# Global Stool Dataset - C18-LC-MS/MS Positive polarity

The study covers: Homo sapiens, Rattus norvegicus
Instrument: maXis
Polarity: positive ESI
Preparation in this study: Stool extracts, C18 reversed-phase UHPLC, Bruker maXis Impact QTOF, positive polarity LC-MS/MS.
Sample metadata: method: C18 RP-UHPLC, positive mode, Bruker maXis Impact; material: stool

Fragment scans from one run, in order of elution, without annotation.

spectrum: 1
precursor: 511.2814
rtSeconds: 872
| m/z (Th) | abundance |
| --- | --- |
| 116.0029 | 11 |
| 121.1104 | 13 |
| 142.9371 | 32 |
| 159.1153 | 11 |
| 219.2108 | 12 |
| 224.2399 | 18 |
| 228.9279 | 11 |
| 236.2381 | 59 |
| 237.2406 | 35 |
| 252.2707 | 15 |
| 256.2608 | 10 |
| 264.2695 | 100 |
| 265.2815 | 22 |
| 282.2784 | 22 |
| 283.3074 | 15 |
| 313.9486 | 11 |
| 341.2091 | 11 |
| 343.2233 | 14 |
| 350.8260 | 10 |
| 379.8025 | 10 |
| 410.6977 | 10 |
| 451.7943 | 10 |

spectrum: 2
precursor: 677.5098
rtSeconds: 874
| m/z (Th) | abundance |
| --- | --- |
| 176.0676 | 5 |
| 186.0539 | 5 |
| 215.1594 | 5 |
| 331.2588 | 6 |
| 348.2523 | 5 |
| 367.3073 | 5 |
| 378.2602 | 5 |
| 390.2571 | 5 |
| 391.2472 | 6 |
| 417.3034 | 6 |
| 435.2841 | 24 |
| 436.2782 | 6 |
| 436.3224 | 7 |
| 527.2688 | 5 |
| 590.4909 | 28 |
| 591.4791 | 7 |
| 632.5043 | 6 |
| 659.4963 | 8 |
| 674.5297 | 5 |
| 675.4674 | 7 |
| 675.5090 | 9 |
| 677.5081 | 100 |

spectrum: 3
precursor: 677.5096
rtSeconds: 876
| m/z (Th) | abundance |
| --- | --- |
| 128.0282 | 6 |
| 153.0857 | 8 |
| 180.0302 | 6 |
| 209.0888 | 6 |
| 211.0363 | 7 |
| 245.1793 | 7 |
| 265.2511 | 6 |
| 299.2411 | 7 |
| 389.2801 | 6 |
| 415.9876 | 6 |
| 440.9564 | 8 |
| 529.3569 | 9 |
| 555.3617 | 7 |
| 572.4912 | 9 |
| 583.8472 | 6 |
| 590.4796 | 9 |
| 626.5000 | 6 |
| 641.4342 | 7 |
| 661.2845 | 7 |
| 674.5535 | 7 |
| 675.4986 | 16 |
| 677.5056 | 100 |

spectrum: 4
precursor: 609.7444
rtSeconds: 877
| m/z (Th) | abundance |
| --- | --- |
| 157.1008 | 12 |
| 184.9222 | 13 |
| 211.0883 | 12 |
| 247.2006 | 12 |
| 293.6831 | 12 |
| 351.2248 | 12 |
| 380.2464 | 11 |
| 409.2771 | 15 |
| 427.1498 | 11 |
| 437.2908 | 12 |
| 447.2936 | 12 |
| 466.8004 | 12 |
| 496.2856 | 12 |
| 496.3299 | 12 |
| 496.8304 | 11 |
| 524.8666 | 12 |
| 525.3492 | 12 |
| 604.7562 | 14 |
| 606.4998 | 14 |
| 607.5750 | 12 |
| 608.0308 | 12 |
| 609.7454 | 100 |

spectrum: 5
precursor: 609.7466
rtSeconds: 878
| m/z (Th) | abundance |
| --- | --- |
| 101.0827 | 18 |
| 108.0826 | 18 |
| 175.1301 | 18 |
| 195.1035 | 16 |
| 291.2324 | 20 |
| 327.2353 | 21 |
| 332.2114 | 17 |
| 365.1966 | 17 |
| 379.2317 | 17 |
| 389.2546 | 19 |
| 401.2583 | 16 |
| 409.2773 | 18 |
| 417.7737 | 23 |
| 427.1500 | 17 |
| 434.4441 | 17 |
| 445.2116 | 17 |
| 467.3054 | 17 |
| 496.3169 | 17 |
| 525.3588 | 19 |
| 576.8660 | 16 |
| 606.4944 | 27 |
| 609.7484 | 100 |

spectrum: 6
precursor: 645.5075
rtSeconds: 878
| m/z (Th) | abundance |
| --- | --- |
| 109.1038 | 10 |
| 115.9623 | 8 |
| 158.0041 | 10 |
| 158.9776 | 7 |
| 236.9460 | 7 |
| 266.1034 | 8 |
| 284.2697 | 8 |
| 314.1814 | 9 |
| 335.2231 | 53 |
| 337.2350 | 26 |
| 339.2614 | 7 |
| 343.2278 | 7 |
| 360.2298 | 7 |
| 363.2483 | 14 |
| 367.2804 | 14 |
| 504.9718 | 8 |
| 545.0581 | 8 |
| 560.4045 | 8 |
| 579.5187 | 9 |
| 643.3492 | 8 |
| 643.4924 | 15 |
| 645.5109 | 100 |

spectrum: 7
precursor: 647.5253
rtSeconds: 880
| m/z (Th) | abundance |
| --- | --- |
| 118.0934 | 14 |
| 231.9414 | 14 |
| 235.1535 | 12 |
| 240.9375 | 10 |
| 300.0433 | 11 |
| 319.1371 | 12 |
| 336.2254 | 27 |
| 337.2395 | 49 |
| 338.2417 | 36 |
| 339.2423 | 12 |
| 347.1578 | 11 |
| 349.2795 | 9 |
| 367.2852 | 10 |
| 388.7279 | 13 |
| 397.2352 | 9 |
| 469.3447 | 11 |
| 549.1965 | 11 |
| 578.5099 | 11 |
| 582.8448 | 12 |
| 634.5422 | 12 |
| 645.5084 | 47 |
| 647.5233 | 100 |

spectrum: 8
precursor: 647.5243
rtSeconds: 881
| m/z (Th) | abundance |
| --- | --- |
| 121.1019 | 8 |
| 203.0769 | 8 |
| 213.9419 | 10 |
| 215.9274 | 9 |
| 335.2238 | 23 |
| 337.0076 | 8 |
| 337.1937 | 9 |
| 337.2370 | 69 |
| 338.2406 | 15 |
| 343.2213 | 9 |
| 349.2387 | 8 |
| 365.2678 | 14 |
| 404.1985 | 10 |
| 405.2715 | 10 |
| 417.2664 | 8 |
| 431.2972 | 9 |
| 454.3683 | 8 |
| 481.2661 | 8 |
| 532.3622 | 8 |
| 637.9915 | 9 |
| 645.5083 | 48 |
| 647.5259 | 100 |

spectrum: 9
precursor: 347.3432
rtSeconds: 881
| m/z (Th) | abundance |
| --- | --- |
| 135.0923 | 9 |
| 136.1060 | 11 |
| 137.1041 | 14 |
| 149.0597 | 11 |
| 151.1275 | 17 |
| 152.9679 | 9 |
| 165.1288 | 8 |
| 193.0820 | 9 |
| 197.0073 | 9 |
| 204.8682 | 9 |
| 213.1673 | 8 |
| 233.1582 | 9 |
| 259.1650 | 8 |
| 270.0579 | 10 |
| 277.9279 | 8 |
| 301.2224 | 8 |
| 307.2059 | 8 |
| 322.0449 | 10 |
| 333.3357 | 9 |
| 344.2898 | 9 |
| 345.1682 | 8 |
| 347.3453 | 100 |

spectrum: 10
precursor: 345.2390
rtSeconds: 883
| m/z (Th) | abundance |
| --- | --- |
| 87.0889 | 31 |
| 126.9814 | 57 |
| 135.0991 | 42 |
| 135.9785 | 33 |
| 137.1038 | 44 |
| 148.0712 | 34 |
| 151.1272 | 46 |
| 166.1470 | 34 |
| 169.9451 | 32 |
| 173.0061 | 36 |
| 186.8659 | 39 |
| 187.0290 | 33 |
| 191.1563 | 42 |
| 212.0109 | 30 |
| 225.8919 | 33 |
| 235.0622 | 33 |
| 271.9067 | 31 |
| 283.0848 | 31 |
| 303.1571 | 38 |
| 307.0422 | 43 |
| 329.1574 | 41 |
| 343.2217 | 100 |

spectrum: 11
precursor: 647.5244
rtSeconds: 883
| m/z (Th) | abundance |
| --- | --- |
| 164.9193 | 11 |
| 177.1352 | 12 |
| 216.9275 | 10 |
| 305.2511 | 11 |
| 315.2819 | 10 |
| 335.2111 | 10 |
| 337.2351 | 40 |
| 337.2887 | 10 |
| 338.2478 | 15 |
| 338.4103 | 11 |
| 339.2565 | 10 |
| 343.2212 | 10 |
| 347.3172 | 9 |
| 349.2594 | 9 |
| 405.2727 | 15 |
| 436.2777 | 10 |
| 447.3242 | 10 |
| 578.5388 | 10 |
| 602.8180 | 11 |
| 644.5464 | 11 |
| 645.5059 | 36 |
| 647.5240 | 100 |

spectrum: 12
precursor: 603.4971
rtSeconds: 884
| m/z (Th) | abundance |
| --- | --- |
| 129.0527 | 5 |
| 199.0044 | 5 |
| 223.2081 | 5 |
| 306.2799 | 5 |
| 315.1937 | 5 |
| 321.2419 | 86 |
| 322.2438 | 23 |
| 323.3089 | 6 |
| 351.2209 | 10 |
| 380.2444 | 7 |
| 400.2678 | 5 |
| 409.2754 | 6 |
| 413.0462 | 6 |
| 438.2812 | 10 |
| 462.4030 | 6 |
| 467.3144 | 4 |
| 482.1867 | 4 |
| 496.3306 | 5 |
| 574.3819 | 5 |
| 590.3745 | 5 |
| 601.3711 | 5 |
| 603.4987 | 100 |

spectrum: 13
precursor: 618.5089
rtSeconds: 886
| m/z (Th) | abundance |
| --- | --- |
| 133.0882 | 23 |
| 145.1039 | 20 |
| 154.0885 | 16 |
| 245.9399 | 17 |
| 273.1700 | 17 |
| 287.9534 | 17 |
| 406.2552 | 17 |
| 418.3326 | 100 |
| 419.3343 | 60 |
| 434.9625 | 19 |
| 476.0042 | 39 |
| 477.9842 | 37 |
| 480.2507 | 19 |
| 481.2487 | 27 |
| 540.0026 | 40 |
| 558.0202 | 28 |
| 572.5829 | 18 |
| 573.8342 | 20 |
| 615.5095 | 27 |
| 616.4567 | 27 |
| 616.4900 | 22 |
| 618.5069 | 97 |

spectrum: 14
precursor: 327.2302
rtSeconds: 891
| m/z (Th) | abundance |
| --- | --- |
| 93.0781 | 9 |
| 117.9595 | 12 |
| 192.8730 | 12 |
| 194.8702 | 8 |
| 194.8954 | 9 |
| 202.8724 | 15 |
| 210.8830 | 12 |
| 215.8889 | 15 |
| 222.8708 | 10 |
| 228.8967 | 8 |
| 232.8576 | 11 |
| 233.9049 | 27 |
| 235.8987 | 13 |
| 238.8800 | 9 |
| 243.8787 | 18 |
| 245.8853 | 10 |
| 246.8891 | 9 |
| 251.9118 | 11 |
| 261.9034 | 15 |
| 263.8882 | 11 |
| 325.2113 | 31 |
| 327.2303 | 100 |

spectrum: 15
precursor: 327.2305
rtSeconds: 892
| m/z (Th) | abundance |
| --- | --- |
| 115.9671 | 13 |
| 129.9938 | 8 |
| 169.1013 | 10 |
| 181.1283 | 8 |
| 192.8727 | 8 |
| 194.8697 | 10 |
| 204.8560 | 9 |
| 216.9099 | 8 |
| 219.8929 | 9 |
| 220.8691 | 11 |
| 222.8634 | 9 |
| 228.8971 | 9 |
| 230.8725 | 11 |
| 233.9024 | 12 |
| 236.8972 | 8 |
| 237.9018 | 9 |
| 238.8894 | 10 |
| 243.8820 | 9 |
| 244.8861 | 11 |
| 251.9095 | 17 |
| 325.2169 | 30 |
| 327.2308 | 100 |

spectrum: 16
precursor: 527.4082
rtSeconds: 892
| m/z (Th) | abundance |
| --- | --- |
| 109.1039 | 8 |
| 121.1019 | 8 |
| 138.1380 | 8 |
| 149.0937 | 12 |
| 153.1277 | 11 |
| 199.0493 | 8 |
| 236.2399 | 9 |
| 245.1494 | 78 |
| 250.2621 | 17 |
| 258.9027 | 8 |
| 278.9429 | 8 |
| 301.2151 | 10 |
| 308.0042 | 8 |
| 327.2274 | 100 |
| 328.2307 | 31 |
| 330.2328 | 8 |
| 420.0116 | 8 |
| 423.4446 | 8 |
| 484.1747 | 9 |
| 524.5667 | 8 |
| 525.2812 | 52 |
| 527.4042 | 32 |

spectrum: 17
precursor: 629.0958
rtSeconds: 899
| m/z (Th) | abundance |
| --- | --- |
| 120.0780 | 12 |
| 140.0791 | 14 |
| 175.1335 | 15 |
| 189.1743 | 14 |
| 201.0988 | 14 |
| 297.2572 | 13 |
| 301.2459 | 15 |
| 317.2104 | 24 |
| 321.2888 | 13 |
| 323.2549 | 34 |
| 345.2461 | 13 |
| 350.2628 | 14 |
| 400.2675 | 13 |
| 408.7628 | 14 |
| 438.2905 | 29 |
| 447.2921 | 15 |
| 487.3196 | 21 |
| 505.3219 | 19 |
| 546.3118 | 12 |
| 623.7990 | 12 |
| 627.4991 | 61 |
| 629.0952 | 100 |

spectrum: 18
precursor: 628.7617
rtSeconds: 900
| m/z (Th) | abundance |
| --- | --- |
| 121.0689 | 15 |
| 221.1073 | 12 |
| 315.1933 | 12 |
| 321.2745 | 12 |
| 323.2524 | 21 |
| 329.2615 | 12 |
| 349.2633 | 23 |
| 350.2866 | 12 |
| 352.2313 | 12 |
| 379.2354 | 21 |
| 438.2765 | 12 |
| 496.3433 | 13 |
| 575.8589 | 13 |
| 579.9540 | 12 |
| 617.3743 | 13 |
| 621.4152 | 12 |
| 622.7992 | 13 |
| 623.8612 | 14 |
| 625.3890 | 18 |
| 625.4583 | 16 |
| 626.4740 | 12 |
| 628.7598 | 100 |

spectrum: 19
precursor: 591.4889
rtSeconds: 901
| m/z (Th) | abundance |
| --- | --- |
| 137.1002 | 8 |
| 142.9425 | 6 |
| 181.0827 | 6 |
| 291.2336 | 8 |
| 293.2096 | 6 |
| 294.2159 | 9 |
| 295.2249 | 30 |
| 295.2727 | 7 |
| 299.1519 | 7 |
| 309.1107 | 7 |
| 322.2421 | 9 |
| 323.2574 | 33 |
| 348.2638 | 7 |
| 421.0914 | 8 |
| 429.3135 | 6 |
| 453.3557 | 7 |
| 479.3140 | 7 |
| 491.1491 | 7 |
| 533.4412 | 6 |
| 589.4151 | 13 |
| 589.4887 | 13 |
| 591.4965 | 100 |

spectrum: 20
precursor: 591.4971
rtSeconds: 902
| m/z (Th) | abundance |
| --- | --- |
| 118.9784 | 4 |
| 142.9385 | 4 |
| 193.0515 | 4 |
| 293.2088 | 7 |
| 295.2267 | 17 |
| 296.2294 | 7 |
| 321.2364 | 5 |
| 323.2551 | 19 |
| 324.2536 | 4 |
| 343.1619 | 4 |
| 350.2607 | 5 |
| 378.9995 | 4 |
| 436.2151 | 4 |
| 470.4087 | 4 |
| 521.6114 | 5 |
| 541.5277 | 4 |
| 544.3484 | 4 |
| 587.3834 | 4 |
| 589.4021 | 5 |
| 589.4757 | 26 |
| 589.5712 | 4 |
| 591.4997 | 100 |

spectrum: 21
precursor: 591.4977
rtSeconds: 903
| m/z (Th) | abundance |
| --- | --- |
| 155.1192 | 4 |
| 164.1240 | 5 |
| 165.0936 | 4 |
| 181.1284 | 4 |
| 190.8651 | 4 |
| 205.0874 | 5 |
| 261.1157 | 4 |
| 268.8051 | 4 |
| 279.1787 | 4 |
| 295.2262 | 26 |
| 296.2278 | 9 |
| 323.2573 | 30 |
| 324.2602 | 8 |
| 339.1640 | 4 |
| 347.2728 | 4 |
| 422.2267 | 5 |
| 543.4217 | 4 |
| 574.3915 | 4 |
| 588.5792 | 4 |
| 589.3939 | 5 |
| 589.4851 | 9 |
| 591.4987 | 100 |

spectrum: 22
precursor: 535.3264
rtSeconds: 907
| m/z (Th) | abundance |
| --- | --- |
| 128.8744 | 13 |
| 156.1532 | 14 |
| 172.8544 | 11 |
| 197.0603 | 12 |
| 224.1981 | 14 |
| 232.0940 | 11 |
| 241.9072 | 12 |
| 284.2966 | 12 |
| 293.1251 | 14 |
| 316.7988 | 13 |
| 323.6663 | 13 |
| 336.8032 | 16 |
| 352.8101 | 12 |
| 369.3528 | 11 |
| 379.7857 | 11 |
| 381.8185 | 12 |
| 424.8159 | 11 |
| 435.0246 | 12 |
| 520.5045 | 12 |
| 532.3799 | 19 |
| 533.4550 | 12 |
| 535.3237 | 100 |

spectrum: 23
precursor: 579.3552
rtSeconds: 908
| m/z (Th) | abundance |
| --- | --- |
| 116.0737 | 7 |
| 156.9466 | 11 |
| 165.9138 | 8 |
| 184.0749 | 7 |
| 194.9814 | 7 |
| 195.1341 | 8 |
| 214.0882 | 8 |
| 251.1291 | 7 |
| 276.0092 | 8 |
| 319.1477 | 7 |
| 343.2210 | 9 |
| 357.1018 | 7 |
| 367.1557 | 7 |
| 429.2397 | 7 |
| 476.3988 | 7 |
| 493.2677 | 9 |
| 531.2757 | 10 |
| 576.3461 | 7 |
| 576.4003 | 8 |
| 577.2388 | 7 |
| 577.4922 | 7 |
| 579.3503 | 100 |

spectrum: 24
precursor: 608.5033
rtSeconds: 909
| m/z (Th) | abundance |
| --- | --- |
| 114.0800 | 8 |
| 158.9676 | 5 |
| 171.0091 | 7 |
| 219.0610 | 6 |
| 269.1016 | 6 |
| 289.1670 | 8 |
| 306.2821 | 7 |
| 323.1984 | 12 |
| 325.2136 | 5 |
| 326.2211 | 6 |
| 327.2309 | 12 |
| 328.1771 | 6 |
| 328.2275 | 6 |
| 390.4149 | 7 |
| 499.1553 | 6 |
| 546.5630 | 6 |
| 559.5206 | 5 |
| 580.3999 | 6 |
| 592.3609 | 5 |
| 605.3141 | 5 |
| 605.4612 | 12 |
| 608.5047 | 100 |

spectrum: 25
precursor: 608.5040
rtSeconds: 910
| m/z (Th) | abundance |
| --- | --- |
| 95.0871 | 6 |
| 132.9865 | 7 |
| 158.9651 | 7 |
| 161.8249 | 6 |
| 162.9977 | 6 |
| 164.1214 | 7 |
| 172.0948 | 6 |
| 268.2610 | 7 |
| 273.9459 | 7 |
| 274.2552 | 6 |
| 295.1876 | 8 |
| 299.0662 | 8 |
| 301.2082 | 7 |
| 327.2258 | 8 |
| 328.2601 | 9 |
| 383.3189 | 6 |
| 409.1690 | 7 |
| 482.4136 | 7 |
| 539.1761 | 7 |
| 605.7495 | 7 |
| 606.4257 | 10 |
| 608.5038 | 100 |

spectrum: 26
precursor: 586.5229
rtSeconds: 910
| m/z (Th) | abundance |
| --- | --- |
| 109.0997 | 7 |
| 130.0822 | 9 |
| 134.0959 | 8 |
| 164.0221 | 8 |
| 170.1239 | 8 |
| 181.1614 | 9 |
| 196.1796 | 8 |
| 222.1966 | 8 |
| 245.2247 | 9 |
| 259.8889 | 8 |
| 306.2805 | 100 |
| 306.3298 | 9 |
| 307.2793 | 38 |
| 307.3522 | 9 |
| 309.2788 | 7 |
| 313.1782 | 9 |
| 324.2917 | 23 |
| 325.2953 | 14 |
| 330.9086 | 7 |
| 343.2247 | 9 |
| 554.5431 | 8 |
| 583.3583 | 8 |

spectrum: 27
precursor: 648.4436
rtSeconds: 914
| m/z (Th) | abundance |
| --- | --- |
| 155.0573 | 11 |
| 157.1056 | 11 |
| 175.1355 | 19 |
| 273.1996 | 12 |
| 275.3294 | 11 |
| 291.2191 | 11 |
| 313.1959 | 11 |
| 380.2507 | 12 |
| 400.2638 | 11 |
| 408.7791 | 13 |
| 409.2575 | 13 |
| 438.2870 | 11 |
| 447.3062 | 14 |
| 448.3169 | 13 |
| 458.2951 | 13 |
| 467.3125 | 13 |
| 487.3158 | 13 |
| 496.3387 | 15 |
| 506.3489 | 11 |
| 583.4113 | 11 |
| 593.4743 | 11 |
| 648.4423 | 100 |

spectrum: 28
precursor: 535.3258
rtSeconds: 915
| m/z (Th) | abundance |
| --- | --- |
| 119.0435 | 17 |
| 167.0834 | 15 |
| 232.1001 | 19 |
| 238.2115 | 18 |
| 265.1900 | 15 |
| 270.9536 | 13 |
| 275.0392 | 14 |
| 300.8773 | 15 |
| 318.7934 | 31 |
| 319.2223 | 15 |
| 325.2094 | 14 |
| 325.8155 | 14 |
| 336.8042 | 28 |
| 339.1968 | 13 |
| 347.1689 | 13 |
| 379.7934 | 16 |
| 426.4275 | 16 |
| 469.8701 | 15 |
| 492.1632 | 15 |
| 493.3590 | 17 |
| 533.4863 | 14 |
| 535.3241 | 100 |

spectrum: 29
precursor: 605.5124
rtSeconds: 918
| m/z (Th) | abundance |
| --- | --- |
| 243.9550 | 9 |
| 271.9393 | 8 |
| 292.2850 | 7 |
| 293.2083 | 21 |
| 293.9321 | 7 |
| 294.2247 | 7 |
| 295.2241 | 19 |
| 296.1069 | 7 |
| 305.2474 | 8 |
| 310.2198 | 7 |
| 321.2435 | 32 |
| 323.2561 | 33 |
| 324.2627 | 24 |
| 325.2116 | 12 |
| 379.2744 | 8 |
| 381.0417 | 9 |
| 435.2472 | 8 |
| 545.4667 | 8 |
| 602.6907 | 7 |
| 603.4987 | 35 |
| 603.5760 | 9 |
| 605.5133 | 100 |

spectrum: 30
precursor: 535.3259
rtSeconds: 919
| m/z (Th) | abundance |
| --- | --- |
| 81.0034 | 6 |
| 105.8726 | 7 |
| 121.0996 | 7 |
| 140.0415 | 6 |
| 198.0633 | 7 |
| 252.2697 | 21 |
| 264.2697 | 100 |
| 282.2773 | 30 |
| 283.2805 | 6 |
| 307.8123 | 6 |
| 308.8105 | 7 |
| 318.7908 | 9 |
| 324.2924 | 6 |
| 337.8034 | 8 |
| 363.8722 | 9 |
| 385.1306 | 6 |
| 389.0649 | 6 |
| 407.8070 | 6 |
| 427.8031 | 6 |
| 439.1094 | 6 |
| 453.2629 | 6 |
| 535.3262 | 41 |

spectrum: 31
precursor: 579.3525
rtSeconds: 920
| m/z (Th) | abundance |
| --- | --- |
| 140.9887 | 12 |
| 143.0829 | 9 |
| 145.9095 | 11 |
| 161.1328 | 12 |
| 167.1451 | 9 |
| 170.0513 | 10 |
| 174.1399 | 13 |
| 181.1979 | 12 |
| 227.1213 | 9 |
| 248.0610 | 9 |
| 287.0987 | 10 |
| 327.2307 | 10 |
| 330.1064 | 9 |
| 352.2316 | 12 |
| 362.7054 | 10 |
| 383.6809 | 9 |
| 415.2791 | 9 |
| 494.2469 | 11 |
| 510.3819 | 10 |
| 576.3717 | 11 |
| 577.4394 | 17 |
| 579.3516 | 100 |

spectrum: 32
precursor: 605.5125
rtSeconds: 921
| m/z (Th) | abundance |
| --- | --- |
| 135.1105 | 7 |
| 146.0631 | 6 |
| 182.0094 | 6 |
| 198.1275 | 6 |
| 230.0935 | 6 |
| 253.1363 | 6 |
| 258.1163 | 5 |
| 266.9633 | 5 |
| 286.0923 | 6 |
| 293.2051 | 6 |
| 295.2243 | 23 |
| 306.2448 | 5 |
| 306.2796 | 5 |
| 309.2392 | 9 |
| 322.2408 | 5 |
| 323.2579 | 21 |
| 324.2536 | 5 |
| 350.2160 | 8 |
| 390.4225 | 5 |
| 603.1053 | 5 |
| 603.4059 | 14 |
| 605.5132 | 100 |

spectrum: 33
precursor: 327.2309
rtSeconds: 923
| m/z (Th) | abundance |
| --- | --- |
| 108.9258 | 15 |
| 116.9736 | 12 |
| 164.9306 | 12 |
| 180.9464 | 14 |
| 182.9405 | 12 |
| 192.8744 | 14 |
| 202.8687 | 17 |
| 203.9049 | 11 |
| 210.0964 | 11 |
| 210.8834 | 13 |
| 215.8874 | 17 |
| 216.9869 | 12 |
| 217.8896 | 17 |
| 220.8743 | 15 |
| 230.8671 | 32 |
| 233.8993 | 40 |
| 235.8947 | 19 |
| 238.8789 | 14 |
| 243.8880 | 27 |
| 245.8807 | 11 |
| 325.2141 | 24 |
| 327.2315 | 100 |

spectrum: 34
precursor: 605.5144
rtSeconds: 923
| m/z (Th) | abundance |
| --- | --- |
| 113.0929 | 5 |
| 137.1004 | 5 |
| 194.1525 | 4 |
| 209.9811 | 5 |
| 230.0727 | 5 |
| 238.2147 | 4 |
| 261.2271 | 4 |
| 293.2089 | 4 |
| 295.2247 | 41 |
| 303.2263 | 4 |
| 309.2406 | 4 |
| 323.2572 | 12 |
| 327.2308 | 5 |
| 348.2736 | 7 |
| 373.2290 | 4 |
| 459.9102 | 4 |
| 478.1882 | 5 |
| 492.1635 | 5 |
| 602.4735 | 5 |
| 603.4219 | 14 |
| 603.4901 | 5 |
| 605.5120 | 100 |

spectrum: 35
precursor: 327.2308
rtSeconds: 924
| m/z (Th) | abundance |
| --- | --- |
| 115.9634 | 24 |
| 117.9596 | 15 |
| 146.9305 | 13 |
| 162.9396 | 20 |
| 167.1427 | 13 |
| 180.9468 | 14 |
| 182.9429 | 12 |
| 192.8773 | 20 |
| 210.8858 | 12 |
| 215.8891 | 11 |
| 217.8872 | 32 |
| 218.8913 | 16 |
| 220.8667 | 17 |
| 228.8966 | 23 |
| 230.8689 | 19 |
| 233.9036 | 23 |
| 235.8995 | 19 |
| 238.8823 | 16 |
| 243.8854 | 17 |
| 245.8830 | 15 |
| 325.2113 | 20 |
| 327.2304 | 100 |

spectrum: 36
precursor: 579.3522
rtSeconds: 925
| m/z (Th) | abundance |
| --- | --- |
| 117.9620 | 9 |
| 121.9566 | 8 |
| 122.0993 | 11 |
| 146.9150 | 9 |
| 170.0566 | 12 |
| 177.0639 | 10 |
| 184.0804 | 12 |
| 191.0245 | 8 |
| 226.9508 | 9 |
| 237.0351 | 8 |
| 237.1055 | 10 |
| 243.0000 | 11 |
| 243.0804 | 12 |
| 246.0835 | 14 |
| 258.0816 | 9 |
| 267.2172 | 9 |
| 345.2312 | 17 |
| 346.2436 | 10 |
| 388.1680 | 8 |
| 439.8809 | 11 |
| 442.2603 | 8 |
| 579.3522 | 100 |

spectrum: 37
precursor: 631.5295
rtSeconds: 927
| m/z (Th) | abundance |
| --- | --- |
| 147.0836 | 11 |
| 158.9577 | 11 |
| 202.0470 | 14 |
| 205.1131 | 16 |
| 223.0776 | 11 |
| 264.9507 | 11 |
| 291.1751 | 12 |
| 319.2276 | 30 |
| 320.2189 | 12 |
| 321.2381 | 36 |
| 321.2722 | 11 |
| 322.2520 | 18 |
| 323.2546 | 12 |
| 325.2312 | 11 |
| 329.2512 | 15 |
| 331.1077 | 11 |
| 332.1068 | 14 |
| 345.2348 | 13 |
| 566.3688 | 11 |
| 628.5827 | 11 |
| 629.5154 | 50 |
| 631.5302 | 100 |

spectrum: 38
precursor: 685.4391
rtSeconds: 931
| m/z (Th) | abundance |
| --- | --- |
| 125.1003 | 4 |
| 175.1436 | 4 |
| 214.0477 | 5 |
| 246.1179 | 6 |
| 281.1486 | 5 |
| 346.2292 | 5 |
| 346.9508 | 4 |
| 359.1824 | 7 |
| 363.1564 | 5 |
| 445.2712 | 5 |
| 453.2805 | 6 |
| 465.7349 | 6 |
| 481.2754 | 4 |
| 526.3351 | 7 |
| 555.3304 | 5 |
| 585.1992 | 5 |
| 609.3857 | 5 |
| 683.3954 | 7 |
| 683.4776 | 5 |
| 683.5422 | 5 |
| 683.6565 | 5 |
| 685.4368 | 100 |

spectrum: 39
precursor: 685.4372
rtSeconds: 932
| m/z (Th) | abundance |
| --- | --- |
| 158.9679 | 4 |
| 203.0235 | 5 |
| 233.1951 | 4 |
| 327.1378 | 4 |
| 345.1909 | 4 |
| 345.2316 | 4 |
| 365.1443 | 4 |
| 383.2068 | 4 |
| 421.2925 | 5 |
| 483.8082 | 4 |
| 496.2694 | 5 |
| 505.2362 | 4 |
| 509.3600 | 4 |
| 520.9137 | 4 |
| 521.0090 | 6 |
| 621.8985 | 5 |
| 644.1527 | 6 |
| 657.7695 | 4 |
| 683.3660 | 6 |
| 683.4396 | 4 |
| 683.5046 | 4 |
| 685.4393 | 100 |

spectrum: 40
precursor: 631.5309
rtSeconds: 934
| m/z (Th) | abundance |
| --- | --- |
| 158.9801 | 8 |
| 176.9872 | 9 |
| 189.0762 | 10 |
| 221.2053 | 8 |
| 248.2398 | 10 |
| 249.8333 | 8 |
| 299.1353 | 9 |
| 315.1128 | 9 |
| 321.2426 | 55 |
| 322.8126 | 8 |
| 323.2551 | 11 |
| 324.2749 | 8 |
| 331.1056 | 8 |
| 337.2634 | 8 |
| 384.3241 | 8 |
| 400.3914 | 7 |
| 413.2325 | 8 |
| 598.9351 | 8 |
| 628.7475 | 9 |
| 629.5078 | 10 |
| 629.5418 | 11 |
| 631.5294 | 100 |

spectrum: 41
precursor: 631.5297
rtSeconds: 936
| m/z (Th) | abundance |
| --- | --- |
| 173.1367 | 7 |
| 223.1400 | 7 |
| 319.2310 | 6 |
| 321.2417 | 58 |
| 322.2501 | 8 |
| 331.1078 | 9 |
| 331.2666 | 7 |
| 333.1179 | 6 |
| 334.2908 | 9 |
| 345.2195 | 8 |
| 347.2630 | 9 |
| 351.1989 | 8 |
| 353.3591 | 9 |
| 377.2796 | 7 |
| 395.1105 | 7 |
| 529.4233 | 6 |
| 560.5131 | 7 |
| 564.5392 | 7 |
| 592.0610 | 6 |
| 612.1653 | 6 |
| 629.5142 | 13 |
| 631.5290 | 100 |

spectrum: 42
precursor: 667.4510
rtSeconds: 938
| m/z (Th) | abundance |
| --- | --- |
| 131.0791 | 12 |
| 186.1246 | 15 |
| 192.0171 | 14 |
| 209.1463 | 13 |
| 234.2092 | 13 |
| 273.1761 | 12 |
| 327.2252 | 15 |
| 389.2527 | 18 |
| 438.7799 | 13 |
| 447.2990 | 23 |
| 467.2964 | 15 |
| 479.1136 | 12 |
| 496.3386 | 12 |
| 505.3444 | 17 |
| 552.3632 | 16 |
| 584.3853 | 12 |
| 621.4174 | 12 |
| 622.4271 | 13 |
| 639.6835 | 16 |
| 641.4343 | 13 |
| 661.9543 | 14 |
| 667.4581 | 100 |

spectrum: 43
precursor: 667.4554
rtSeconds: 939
| m/z (Th) | abundance |
| --- | --- |
| 167.1295 | 8 |
| 177.1190 | 8 |
| 183.0674 | 9 |
| 209.1290 | 11 |
| 246.0455 | 9 |
| 286.8121 | 8 |
| 371.2599 | 8 |
| 379.2276 | 10 |
| 380.2594 | 11 |
| 381.2353 | 12 |
| 389.2594 | 10 |
| 401.7758 | 11 |
| 409.2650 | 15 |
| 426.3120 | 10 |
| 447.2827 | 10 |
| 496.3874 | 8 |
| 505.3422 | 10 |
| 525.3629 | 12 |
| 526.3521 | 8 |
| 648.7700 | 9 |
| 664.8265 | 8 |
| 667.4521 | 100 |

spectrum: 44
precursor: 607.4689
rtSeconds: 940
| m/z (Th) | abundance |
| --- | --- |
| 117.0672 | 8 |
| 137.1281 | 7 |
| 151.1074 | 11 |
| 174.9906 | 7 |
| 230.9897 | 9 |
| 245.2044 | 6 |
| 268.1597 | 7 |
| 269.2937 | 7 |
| 314.1530 | 6 |
| 323.1369 | 9 |
| 325.2131 | 100 |
| 326.2141 | 37 |
| 327.1785 | 6 |
| 327.2261 | 61 |
| 328.2331 | 16 |
| 329.2398 | 7 |
| 332.2800 | 8 |
| 383.2717 | 7 |
| 567.8730 | 7 |
| 605.3705 | 7 |
| 605.5409 | 7 |
| 607.4686 | 40 |

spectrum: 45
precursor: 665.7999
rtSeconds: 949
| m/z (Th) | abundance |
| --- | --- |
| 167.9915 | 40 |
| 215.1568 | 46 |
| 244.1754 | 45 |
| 343.2208 | 42 |
| 366.2571 | 40 |
| 371.2728 | 46 |
| 380.7506 | 48 |
| 400.2674 | 57 |
| 409.2775 | 81 |
| 437.2826 | 43 |
| 447.2960 | 81 |
| 448.2950 | 85 |
| 458.3297 | 44 |
| 467.8169 | 72 |
| 496.3257 | 98 |
| 503.3204 | 43 |
| 505.3335 | 57 |
| 563.3773 | 100 |
| 584.3994 | 45 |
| 621.4251 | 43 |
| 641.9232 | 40 |
| 661.4333 | 46 |

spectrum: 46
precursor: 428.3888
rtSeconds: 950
| m/z (Th) | abundance |
| --- | --- |
| 129.1046 | 9 |
| 140.9957 | 8 |
| 157.0984 | 8 |
| 159.0177 | 10 |
| 177.0927 | 7 |
| 179.0715 | 14 |
| 193.1151 | 7 |
| 198.9987 | 8 |
| 207.1047 | 8 |
| 211.0627 | 9 |
| 244.1009 | 8 |
| 245.1704 | 8 |
| 290.2190 | 9 |
| 300.1981 | 8 |
| 337.1424 | 8 |
| 338.2126 | 8 |
| 340.2701 | 8 |
| 372.0967 | 8 |
| 385.1773 | 8 |
| 413.3611 | 8 |
| 426.3862 | 8 |
| 428.3891 | 100 |

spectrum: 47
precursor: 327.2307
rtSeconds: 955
| m/z (Th) | abundance |
| --- | --- |
| 101.9639 | 12 |
| 115.9642 | 14 |
| 116.9690 | 12 |
| 145.9454 | 10 |
| 186.2187 | 12 |
| 192.8720 | 18 |
| 210.8844 | 13 |
| 215.8872 | 26 |
| 217.8832 | 25 |
| 218.8843 | 17 |
| 220.8663 | 34 |
| 228.8954 | 15 |
| 232.8684 | 10 |
| 233.8999 | 30 |
| 235.8975 | 25 |
| 238.8772 | 19 |
| 243.8862 | 13 |
| 258.8852 | 11 |
| 261.9001 | 10 |
| 279.8929 | 10 |
| 325.2140 | 23 |
| 327.2313 | 100 |

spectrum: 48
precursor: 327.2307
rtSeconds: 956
| m/z (Th) | abundance |
| --- | --- |
| 115.9651 | 11 |
| 126.9781 | 9 |
| 158.9648 | 10 |
| 210.8833 | 12 |
| 210.9384 | 10 |
| 215.8895 | 21 |
| 217.8855 | 9 |
| 220.8676 | 11 |
| 222.8736 | 8 |
| 228.8948 | 25 |
| 229.9026 | 12 |
| 230.8657 | 10 |
| 232.8632 | 11 |
| 233.9101 | 9 |
| 234.8938 | 10 |
| 235.8950 | 12 |
| 236.8988 | 10 |
| 238.8837 | 19 |
| 243.8868 | 16 |
| 261.8952 | 14 |
| 325.2137 | 12 |
| 327.2303 | 100 |

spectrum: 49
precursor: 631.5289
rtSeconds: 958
| m/z (Th) | abundance |
| --- | --- |
| 158.9640 | 4 |
| 321.2400 | 73 |
| 322.2422 | 18 |
| 629.5086 | 4 |
| 631.5287 | 100 |

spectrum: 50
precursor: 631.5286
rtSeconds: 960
| m/z (Th) | abundance |
| --- | --- |
| 158.9649 | 6 |
| 321.2404 | 65 |
| 322.2437 | 19 |
| 331.1071 | 3 |
| 631.5283 | 100 |

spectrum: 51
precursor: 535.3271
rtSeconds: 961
| m/z (Th) | abundance |
| --- | --- |
| 109.1058 | 12 |
| 140.0484 | 16 |
| 199.0602 | 11 |
| 210.0297 | 13 |
| 226.8904 | 18 |
| 228.0986 | 11 |
| 233.0762 | 11 |
| 252.2704 | 11 |
| 282.9639 | 11 |
| 318.7965 | 22 |
| 337.8005 | 11 |
| 348.9782 | 12 |
| 381.8047 | 11 |
| 381.8488 | 12 |
| 399.1822 | 12 |
| 424.8015 | 13 |
| 426.7929 | 13 |
| 444.0796 | 14 |
| 453.7915 | 12 |
| 471.7845 | 20 |
| 491.2927 | 12 |
| 535.3225 | 100 |

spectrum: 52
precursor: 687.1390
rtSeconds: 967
| m/z (Th) | abundance |
| --- | --- |
| 166.0888 | 12 |
| 193.0988 | 8 |
| 215.1336 | 7 |
| 233.0611 | 8 |
| 345.2408 | 10 |
| 380.2352 | 7 |
| 389.2463 | 12 |
| 404.3156 | 11 |
| 404.3943 | 8 |
| 405.3152 | 10 |
| 409.7724 | 8 |
| 438.2848 | 12 |
| 447.2940 | 8 |
| 467.3056 | 11 |
| 496.3420 | 7 |
| 563.3718 | 9 |
| 577.6449 | 8 |
| 621.4265 | 9 |
| 679.4566 | 12 |
| 684.7164 | 8 |
| 685.4523 | 7 |
| 687.1372 | 100 |

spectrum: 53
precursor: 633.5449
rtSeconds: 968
| m/z (Th) | abundance |
| --- | --- |
| 323.2561 | 47 |
| 324.2596 | 7 |
| 333.2786 | 3 |
| 633.5453 | 100 |

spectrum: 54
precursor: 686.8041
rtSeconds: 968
| m/z (Th) | abundance |
| --- | --- |
| 166.0856 | 8 |
| 233.1731 | 6 |
| 244.1629 | 6 |
| 274.1825 | 6 |
| 345.2363 | 6 |
| 380.2444 | 9 |
| 380.7450 | 6 |
| 381.1693 | 6 |
| 389.2558 | 6 |
| 404.3117 | 16 |
| 409.2717 | 7 |
| 422.8510 | 6 |
| 438.2971 | 9 |
| 447.2946 | 8 |
| 458.3082 | 7 |
| 496.3207 | 8 |
| 554.8751 | 6 |
| 674.9153 | 7 |
| 679.4810 | 6 |
| 682.2214 | 6 |
| 683.4264 | 7 |
| 686.8015 | 100 |

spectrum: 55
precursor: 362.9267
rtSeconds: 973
| m/z (Th) | abundance |
| --- | --- |
| 109.1016 | 9 |
| 111.0620 | 7 |
| 122.0836 | 7 |
| 158.9637 | 100 |
| 163.1070 | 7 |
| 176.9841 | 8 |
| 180.1049 | 8 |
| 208.8847 | 10 |
| 220.9121 | 6 |
| 226.9499 | 17 |
| 241.9687 | 6 |
| 244.8808 | 7 |
| 249.9803 | 9 |
| 252.8674 | 6 |
| 278.1462 | 6 |
| 292.9545 | 7 |
| 293.2948 | 7 |
| 315.2001 | 8 |
| 346.0175 | 8 |
| 361.1964 | 7 |
| 361.2261 | 8 |
| 361.3489 | 11 |

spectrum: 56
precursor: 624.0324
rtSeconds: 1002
| m/z (Th) | abundance |
| --- | --- |
| 477.9875 | 5 |
| 540.0047 | 16 |
| 558.0159 | 6 |
| 622.0291 | 100 |

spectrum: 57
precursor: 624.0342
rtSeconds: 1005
| m/z (Th) | abundance |
| --- | --- |
| 477.9902 | 7 |
| 540.0054 | 12 |
| 558.0164 | 5 |
| 622.0292 | 100 |

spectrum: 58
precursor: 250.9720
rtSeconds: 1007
| m/z (Th) | abundance |
| --- | --- |
| 83.8743 | 6 |
| 98.9845 | 5 |
| 107.0842 | 5 |
| 107.9312 | 5 |
| 111.9998 | 6 |
| 115.9595 | 100 |
| 116.9608 | 9 |
| 117.9571 | 11 |
| 131.9699 | 5 |
| 133.9697 | 31 |
| 134.9709 | 8 |
| 137.0506 | 6 |
| 147.9857 | 5 |
| 158.9241 | 5 |
| 165.0002 | 8 |
| 168.8910 | 5 |
| 170.1073 | 6 |
| 172.1146 | 5 |
| 174.8980 | 5 |
| 227.9587 | 7 |
| 233.1690 | 5 |
| 236.9142 | 5 |

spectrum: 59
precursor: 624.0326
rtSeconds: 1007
| m/z (Th) | abundance |
| --- | --- |
| 477.9890 | 7 |
| 540.0047 | 13 |
| 558.0164 | 8 |
| 622.0299 | 100 |

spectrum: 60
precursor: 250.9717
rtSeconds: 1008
| m/z (Th) | abundance |
| --- | --- |
| 99.9857 | 8 |
| 113.9644 | 11 |
| 114.9630 | 7 |
| 115.9588 | 100 |
| 116.9585 | 9 |
| 128.8952 | 9 |
| 131.9722 | 13 |
| 133.9696 | 36 |
| 146.9092 | 8 |
| 152.9460 | 11 |
| 153.0211 | 8 |
| 155.8765 | 7 |
| 167.8645 | 9 |
| 174.9294 | 8 |
| 186.9162 | 7 |
| 187.9096 | 7 |
| 188.9000 | 7 |
| 192.9124 | 7 |
| 205.0178 | 7 |
| 208.9126 | 7 |
| 229.8602 | 8 |
| 243.8755 | 7 |
